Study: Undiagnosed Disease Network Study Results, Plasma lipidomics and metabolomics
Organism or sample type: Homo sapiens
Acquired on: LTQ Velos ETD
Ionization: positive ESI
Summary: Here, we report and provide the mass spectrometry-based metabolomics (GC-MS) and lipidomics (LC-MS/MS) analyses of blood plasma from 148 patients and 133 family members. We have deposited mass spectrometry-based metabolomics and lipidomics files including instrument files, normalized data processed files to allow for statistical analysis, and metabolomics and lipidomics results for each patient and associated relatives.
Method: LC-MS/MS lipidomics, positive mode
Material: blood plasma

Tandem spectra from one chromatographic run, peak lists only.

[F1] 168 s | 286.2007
227.1392 100
85.0850 22
269.2343 8
204.1618 6
125.0909 3
268.2476 3
97.0996 3

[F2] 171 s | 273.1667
255.1655 100
256.1519 66
227.1416 22
231.1749 21
213.2118 17
237.1535 13
215.2400 11
145.1354 8
241.1080 7
169.1227 7
191.0042 7
185.1259 7
209.1973 6
135.0631 5
229.1756 4
155.1131 4
151.1298 4

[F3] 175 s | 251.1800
117.0918 100
233.1465 100
175.1118 85
58.9832 35
209.1009 35
193.1349 31
123.1052 23
191.1391 18
205.1640 15
215.1571 15
135.0567 10
163.0379 8
101.1198 6
195.1220 5
115.0957 5
223.1795 5
125.1411 5
173.2077 4

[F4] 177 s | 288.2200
229.1597 100
271.1518 32
85.0290 23
270.3032 22
106.0937 11
253.1211 4
123.0358 4

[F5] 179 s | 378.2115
361.2190 100
360.3064 76
115.0511 47
113.0824 47
157.1384 44
248.1588 41
123.1516 40
101.0784 26
141.0719 25
343.2681 24
111.1350 21
137.1281 19
125.1434 18
159.1040 17
155.1070 16
332.2156 16
153.0727 14
142.0898 14

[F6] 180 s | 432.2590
415.2704 100
416.2247 92
373.2490 13
397.3033 12
398.2055 10
345.2581 9
303.2664 9
320.9806 9
387.2236 8
375.2962 7
313.2343 7
370.1501 5
371.3585 5
271.0809 5
356.2379 5
113.0336 4
289.1057 4
123.0612 4

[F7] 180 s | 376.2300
359.2532 100
157.0881 50
99.0812 39
341.2138 38
97.1332 13
113.0628 12
115.0822 8
299.2192 8
313.3115 7
111.1438 7
153.0743 6
169.1194 6
141.0882 6
317.2872 5
301.2235 5
183.1737 5
357.4077 5
125.1346 5

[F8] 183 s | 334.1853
317.2206 100
316.2256 58
171.1788 45
169.2091 37
149.0472 36
115.1074 35
113.1225 29
109.1437 28
299.1990 24
99.0567 22
167.0753 21
123.0949 17
127.0426 17
204.2161 17
156.9690 14
141.0900 13
111.0896 11
289.1748 10

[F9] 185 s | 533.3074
515.2633 100
524.8323 73
516.3264 54
403.3222 45
475.3390 36
473.1503 31
498.3625 25
343.1868 19
501.3170 18
457.4158 17
445.3641 14
435.0976 12
459.3945 12
413.2662 12
470.4076 11
471.4251 10
487.4944 9
497.4124 9

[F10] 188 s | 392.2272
375.1420 100
374.2672 66
337.0690 39
357.1913 35
157.0982 24
97.0747 24
99.0899 23
113.1091 22
329.2267 18
373.3327 16
123.0982 16
115.0686 14
332.1834 11
341.1081 11
169.1102 11
356.3446 11
127.1167 10
149.0704 10

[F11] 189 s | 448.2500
431.1988 100
413.2213 37
318.1336 36
430.3375 35
169.0578 24
123.0518 20
97.1219 17
157.0384 17
113.0614 15
98.9605 14
429.2956 12
109.0167 12
111.1291 12
204.0497 12
371.2669 12
141.0573 11
385.2279 11
115.0710 10

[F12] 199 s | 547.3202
529.2701 100
530.2864 72
417.2285 35
512.3384 18
487.3331 17
459.3202 14
489.3467 13
449.2370 12
511.4962 10
470.4265 9
473.3141 9
226.9746 9
269.1825 9
485.3213 9
515.4055 8
503.3744 8
253.2075 7
538.7028 7

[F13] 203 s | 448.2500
431.2339 100
413.0601 39
430.4048 38
318.2022 30
169.0239 26
115.0205 18
123.0694 17
157.0357 16
113.0776 16
99.0650 15
429.3369 13
101.0496 12
97.0721 12
140.9610 12
109.1470 11
371.3045 10
301.1295 10
403.2440 9

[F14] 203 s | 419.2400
123.0801 100
99.0436 59
359.1883 51
100.0475 45
155.2039 45
252.8040 41
132.9753 37
343.0870 36
104.8511 36
192.8127 36
283.0544 35

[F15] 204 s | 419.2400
401.3199 100
402.2913 44
359.2810 21
383.2787 17
400.6947 17
384.2815 16
373.2773 14
331.1756 11
391.2357 11
275.2274 11
288.2836 9
305.2267 7
289.2986 7
375.3200 7
123.0266 7
361.2074 6
293.2868 6
321.1540 6

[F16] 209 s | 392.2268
375.2197 100
374.2918 70
357.2214 44
157.0619 28
99.0765 26
113.0503 24
123.1178 21
97.0534 16
373.3731 14
111.1326 14
115.0566 13
125.1221 11
101.0641 10
332.2002 10
153.1314 10
131.0880 9
127.1206 9
169.2119 9

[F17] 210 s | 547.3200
529.3120 100
530.3782 63
417.2762 39
512.4133 17
489.2287 16
487.4127 13
459.4334 12
511.3547 8
359.3034 8
357.1498 7
449.1138 6
415.2827 6
484.4331 6
431.2570 6
503.3437 6
471.3646 6
515.4746 5
285.2159 5

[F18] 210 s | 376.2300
359.1841 100
157.0186 55
341.1470 40
99.0517 39
358.3695 27
97.0620 12
376.2312 11
169.0812 9
123.1105 9
113.0491 9
299.0112 7
115.0372 6
357.2611 6
331.2832 6
246.1992 5
301.1665 5
141.1607 5
125.0619 5

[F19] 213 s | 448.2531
431.1901 100
430.3507 42
318.2280 39
169.0394 29
413.2487 27
123.1512 20
157.0851 19
115.0534 18
99.0031 16
113.0114 14
97.1285 14
109.0402 14
371.1659 14
187.0708 11
429.4289 10
204.1293 9
141.1376 9
385.2185 9

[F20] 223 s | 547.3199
529.4153 100
530.4255 73
417.2760 43
512.3953 25
528.6628 19
487.3147 14
459.3585 12
418.2798 10
489.3705 10
449.2492 9
501.3671 8
415.4297 8
488.3687 7
503.3433 7
357.3163 7
511.3552 7
515.4294 6
538.6350 6

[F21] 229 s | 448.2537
431.2682 100
430.5092 50
318.2351 34
169.0682 31
413.2420 30
392.1789 24
123.0882 21
97.0265 19
115.0705 18
113.0171 16
371.1011 16
429.3300 16
99.0878 15
157.0853 14
381.2883 13
141.1326 12
403.3508 12
109.0721 11

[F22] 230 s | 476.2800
459.3072 100
441.2029 22
458.4177 17
346.2580 8
457.2874 8
399.2542 8
113.0639 7
123.0666 7
416.2760 6
413.3209 5
157.1459 5
431.3452 4
181.1895 4
99.0876 4
429.3776 3
401.4075 3
109.0442 3
385.1808 3

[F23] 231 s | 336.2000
318.2733 100
319.1681 45
276.2979 15
123.0823 14
301.1898 14
300.1995 13
278.2551 10
222.1433 9
290.1703 9
248.2096 8
204.1928 7
141.1692 6
115.1057 6
236.2091 6
164.1878 6
206.2447 6
125.1142 6
169.1251 5

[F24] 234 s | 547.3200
529.3660 100
530.3643 47
417.2691 41
512.3047 18
459.3686 14
418.3228 13
487.2452 12
511.2286 10
489.3086 9
449.0328 7
471.3640 7
374.2840 6
359.1691 6
357.2244 6
485.3775 5
443.3741 5
483.5430 5
502.8153 5

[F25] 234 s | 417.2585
401.2324 100
383.2452 28
400.4553 28
341.2766 14
157.0985 14
99.1213 12
123.1075 9
169.1084 8
355.3241 7
382.4571 6
112.9144 6
358.2853 6
373.3417 6
399.3453 5
127.1256 5
109.1305 5
343.2280 4
245.2734 4

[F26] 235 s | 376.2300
359.1588 100
157.0782 61
99.0374 46
341.2312 42
358.2749 24
113.0790 11
97.0533 11
123.1449 9
125.1061 8
169.0750 8
111.0823 8
141.0951 8
115.0366 7
357.2948 6
299.1516 6
215.1482 6
331.2224 6
325.2808 5

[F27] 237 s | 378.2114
361.2198 100
99.0527 93
360.2617 88
115.0631 67
97.1263 64
157.0252 59
248.2457 44
318.1312 36
141.1451 35
113.1396 29
256.9783 26
123.0902 26
95.1178 25
111.0636 22
171.1187 22
101.1163 22
359.2846 20
342.8283 20

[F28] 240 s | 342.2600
283.1818 100
85.0232 25
181.2005 8
324.2423 7
325.2888 4
297.1930 2

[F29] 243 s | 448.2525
392.1579 100
431.2159 56
430.3858 26
318.2509 20
169.0839 16
413.2041 15
429.3997 15
115.1049 10
157.1402 9
123.1527 8
99.0475 8
97.0643 8
113.0564 7
109.1340 7
141.0945 6
204.2131 5
371.2472 5
412.3782 5

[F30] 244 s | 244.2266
244.2298 100
100.0827 41
226.2660 30
227.2787 17
87.1151 6
104.1225 3
123.1165 1

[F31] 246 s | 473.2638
455.3093 100
456.2212 83
230.2393 31
427.4053 26
413.2229 23
385.1724 21
454.4830 20
343.1875 18
341.2328 16
409.2526 16
255.0997 14
415.2085 13
438.2964 13
269.2156 12
369.1661 12
437.3531 12
283.1529 12
325.2247 11

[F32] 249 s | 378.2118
99.0823 100
361.2131 99
360.3289 86
97.0855 70
115.0825 65
157.1351 64
113.1225 57
123.1286 55
248.2194 54
95.1163 52
343.1924 47
111.0480 44
141.1596 37
342.4057 26
266.2495 19
319.2240 15
177.0841 14
139.1391 14

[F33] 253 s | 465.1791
409.1195 100
433.1245 98
387.1835 63
447.3108 12
377.1946 4
331.1711 4
405.2643 3
433.7778 3
446.3094 2
407.3443 2

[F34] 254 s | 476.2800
459.2675 100
458.4225 21
441.2277 19
346.2730 17
457.3077 10
123.0707 10
157.0156 9
113.0218 8
416.2181 6
399.2448 6
111.1060 5
215.1892 5
303.0557 5
99.1251 4
401.2249 4
329.2967 4
425.3275 4
413.0848 4

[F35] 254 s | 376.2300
359.1431 100
157.0614 63
98.9996 41
341.1688 37
358.2546 26
97.0623 15
113.0383 14
132.1216 12
316.2328 7
123.1012 7
321.0949 7
169.1128 7
299.2237 6
357.3870 6
111.0490 6
171.0585 5
101.0781 5
141.1370 5

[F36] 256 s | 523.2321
505.3501 100
465.2082 88
463.2855 47
393.0660 37
504.4404 33
435.2714 27
461.3280 19
409.2984 19
487.2973 17
351.2328 17
506.3355 16
295.1568 16
335.1916 15
365.2118 14
425.1579 14
479.2947 13
462.5185 13
309.1466 13

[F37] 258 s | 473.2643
455.3750 100
456.2521 72
437.3372 23
343.1789 21
427.3605 20
438.3666 19
341.2535 15
413.3321 15
454.2061 15
385.2414 14
417.2934 14
283.1514 12
353.2303 12
123.1438 12
409.2920 12
375.1374 11
255.1013 11
429.2558 11

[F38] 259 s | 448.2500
392.1801 100
431.2682 60
318.2596 20
413.3247 19
430.3471 19
169.0882 16
391.1934 14
115.0914 10
99.1045 10
123.1602 9
97.1222 9
157.0880 9
429.4876 8
113.0058 7
109.0925 7
371.2723 7
403.3078 6
187.1214 5

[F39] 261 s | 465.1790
433.2225 100
409.1717 81
387.2818 60
408.3567 5
447.3345 5
331.2024 4
377.1848 3
409.8842 3

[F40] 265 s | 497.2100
245.0934 100
401.2082 56
197.0572 53
301.1560 37
189.0309 20
97.0046 17
419.2189 16
241.0622 14
447.1690 12
440.1310 10
167.0467 8
370.1855 7
391.1066 7
195.0415 7
441.1335 6
149.0361 6
409.1171 4
314.1231 4

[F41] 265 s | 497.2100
419.2392 100
465.2142 57
401.2396 45
440.1861 34
479.2657 30
447.1638 23
441.1868 16
197.0792 14
439.1776 9
370.2491 3
419.9323 3
301.1754 3
409.2234 3
371.2417 2

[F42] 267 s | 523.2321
465.2570 100
505.4544 44
393.3706 19
463.3730 18
504.4382 13
435.3389 9
409.3201 8
319.3042 7
349.1997 6
363.2938 6
335.2536 6
423.2805 6
425.2867 6
506.4368 6
265.1249 6
307.2187 6
309.1346 6
291.2680 5

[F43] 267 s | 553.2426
495.2645 100
535.3582 14
423.2296 7
493.2462 7
465.2116 6
534.4564 5
544.1904 5
309.2018 4
517.3689 3
339.1976 3
251.2334 3
466.2813 3
293.2087 2
379.3254 2
421.3266 2
365.2706 2
536.2697 2
265.1274 2

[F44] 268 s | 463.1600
407.1013 100
463.1631 31
351.0389 21
275.0078 17

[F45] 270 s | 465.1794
433.1479 100
387.1771 65
409.1229 47
408.1547 5
331.1598 4
433.7933 3
377.1807 2
447.3069 2

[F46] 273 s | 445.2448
427.3834 100
428.3041 52
429.1992 36
436.8190 31
409.4047 25
385.1588 23
399.3780 18
410.3663 16
387.3208 16
426.4289 12
401.3680 11
341.0226 10
389.2398 9
313.2851 9
255.1648 8
357.1581 7
257.2361 7
371.3241 6

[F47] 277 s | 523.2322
505.2151 100
465.2909 74
463.2803 41
393.2914 27
435.3225 23
506.3174 20
487.2570 16
477.3344 15
449.2982 14
337.2239 13
335.2247 13
323.1996 12
237.0685 12
279.2213 12
123.1472 11
379.1607 11
351.2231 10
267.1651 10

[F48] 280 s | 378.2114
360.2256 100
361.2635 98
99.1005 78
97.0353 76
157.1191 60
248.2022 54
115.0010 48
111.0559 46
141.0928 44
113.0863 43
123.1238 34
137.1750 23
95.0632 22
359.2723 22
318.1994 20
343.1709 18
231.2081 17
125.1309 15

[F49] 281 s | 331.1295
275.0670 100
175.0248 71
231.0644 39
313.2047 18
83.0516 12
227.0557 9
181.0144 7
101.0543 4
314.2403 4
253.0847 3
285.2490 3
301.1870 3
203.1610 2
295.1998 2
271.1717 2

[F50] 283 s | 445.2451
427.3139 100
428.3663 90
385.3768 29
429.1400 28
387.3533 24
436.8138 24
409.3940 19
401.3874 14
399.4171 13
313.3755 13
357.2832 13
340.3474 11
425.7970 11
434.0504 10
233.1904 10
410.3650 10
389.2999 10
287.2831 10

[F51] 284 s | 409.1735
391.2773 100
349.2430 25
390.3138 18
373.3738 14
363.3583 14
295.1987 13
321.2081 12
309.2789 10
351.2372 10
279.2509 8
348.2202 7
123.1563 7
223.1386 7
335.2358 7
237.1370 7
347.3219 7
193.2412 6
307.3243 6

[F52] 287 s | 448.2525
431.2378 100
430.3878 51
413.1346 40
318.2089 37
429.4109 36
169.0992 34
115.1497 19
113.1366 19
99.0393 18
157.0540 15
123.0509 15
141.0894 15
109.0597 14
371.3453 13
204.1966 12
97.1303 11
392.2177 11
385.2798 10

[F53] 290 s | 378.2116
361.2481 100
360.3111 97
99.0640 73
157.1145 59
248.2004 57
115.0808 53
123.0872 51
97.0478 45
141.1221 42
101.0902 41
359.4355 34
113.1304 32
318.3142 18
231.1481 17
343.2841 17
139.1810 17
191.0628 16
142.1473 16

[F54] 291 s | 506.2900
489.2611 100
488.3585 61
471.2447 42
447.2268 28
448.2050 28
376.2176 24
487.4275 23
157.0362 22
123.0290 20
446.3065 19
443.2476 15
111.0370 13
418.3939 13
169.0554 12
470.1933 10
431.2116 10
318.2674 10
125.0889 9

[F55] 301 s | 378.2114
361.2946 100
360.3212 97
98.9886 81
115.0306 66
97.0815 54
123.0827 45
113.1357 41
157.0818 41
141.1431 35
248.2939 35
318.1755 29
343.2530 27
359.4098 25
139.0991 20
231.1208 20
109.0468 18
131.0437 14
290.2972 14

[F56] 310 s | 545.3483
527.2336 100
528.3247 64
487.3239 28
415.3391 20
510.3851 20
485.1959 19
457.2544 16
509.3766 15
468.4494 15
478.1431 15
499.3965 13
469.3028 12
413.2204 12
489.1751 12
501.3918 11
255.1685 10
471.3459 10
513.4227 10

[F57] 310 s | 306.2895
289.1614 100
288.2665 97
243.1086 18
271.1781 13
270.2490 9
169.1795 9
248.2057 8
247.1422 8
264.2303 8
157.1411 7
278.2575 7
125.1361 7
99.1289 7
184.9421 6
246.1836 5
262.2345 5
225.2066 5
183.1730 5

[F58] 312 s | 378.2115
360.3190 100
361.3497 72
99.0994 61
97.0591 54
115.1184 48
248.2074 42
157.1462 36
101.1350 35
113.0988 33
123.1548 32
141.1108 26
111.0958 22
359.3412 19
125.1351 14
155.1467 14
109.1024 13
131.1264 12
318.3899 11

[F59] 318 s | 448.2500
431.2660 100
430.4172 56
413.1065 44
318.2127 32
115.1099 22
429.3307 21
157.0430 20
97.1186 17
169.1667 17
109.1350 17
123.1220 16
385.3437 13
403.2966 12
99.1000 11
204.2333 11
402.3368 11
397.3052 10
371.1612 9

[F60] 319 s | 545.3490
536.3039 100
536.9866 33
527.4208 15
528.3364 13
478.1268 9
510.4237 5
478.9037 4
415.1826 4
321.6947 4
526.7758 4
322.2948 3
300.0739 3
499.1941 3
466.1116 3
447.2354 2
508.0604 2
487.4315 2
485.4472 2
